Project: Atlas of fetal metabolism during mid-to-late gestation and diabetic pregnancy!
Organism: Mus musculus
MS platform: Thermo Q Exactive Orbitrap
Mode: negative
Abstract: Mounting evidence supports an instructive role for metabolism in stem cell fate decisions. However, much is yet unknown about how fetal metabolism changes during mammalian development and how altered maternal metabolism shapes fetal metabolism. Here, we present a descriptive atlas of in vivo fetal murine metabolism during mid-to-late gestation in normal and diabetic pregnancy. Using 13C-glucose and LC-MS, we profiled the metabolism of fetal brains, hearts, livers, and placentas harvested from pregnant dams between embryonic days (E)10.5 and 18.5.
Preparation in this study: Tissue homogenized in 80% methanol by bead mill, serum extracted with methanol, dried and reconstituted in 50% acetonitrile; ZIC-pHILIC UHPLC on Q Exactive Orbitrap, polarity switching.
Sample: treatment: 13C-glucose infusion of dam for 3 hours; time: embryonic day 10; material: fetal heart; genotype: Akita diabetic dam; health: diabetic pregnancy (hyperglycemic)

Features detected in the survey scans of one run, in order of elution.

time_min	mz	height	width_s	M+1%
8.01	146.0164	5.7e4	16	-
8.01	170.0194	5.6e4	25	-
8.01	301.1143	5.5e4	22	-
8.01	170.0330	4.5e4	22	-
8.01	280.0195	4.1e4	19	-
8.01	318.0899	3.7e4	16	-
8.01	287.1001	3.6e4	22	-
8.01	223.0236	3.4e4	16	-
8.01	173.0916	3.4e4	12	-
8.01	244.0477	3.4e4	16	-
8.06	211.0236	3.6e5	22	-
8.06	196.0239	1.1e5	54	-
8.06	152.0338	9.3e4	286	-
8.06	132.0229	9.3e4	13	-
8.06	283.1040	6.4e4	19	-
8.06	272.0533	6.0e4	13	-
8.06	213.0156	5.2e4	22	-
8.06	337.1272	4.1e4	28	-
8.06	267.0715	4.0e4	41	-
8.06	244.0224	3.8e4	13	-
8.06	152.9943	3.7e4	16	-
8.06	132.0213	3.4e4	13	-
8.06	127.0022	3.3e4	13	-
8.06	238.0346	2.7e4	31	-
8.06	232.0354	2.7e4	28	-
8.06	632.1708	2.3e4	48	-
8.06	297.2426	2.1e4	45	-
8.11	130.0495	3.2e5	19	9
8.11	166.0278	2.0e5	22	-
8.11	114.0182	1.9e5	19	-
8.11	132.0118	1.5e5	22	-
8.11	334.1245	1.3e5	16	-
8.11	343.1262	1.0e5	16	-
8.11	132.0339	8.7e4	19	-
8.11	146.0269	7.7e4	19	-
8.11	178.0531	7.0e4	16	-
8.11	131.0811	6.4e4	22	-
8.11	303.0710	6.3e4	16	-
8.11	175.0365	6.0e4	16	-
8.11	251.0763	4.0e4	13	-
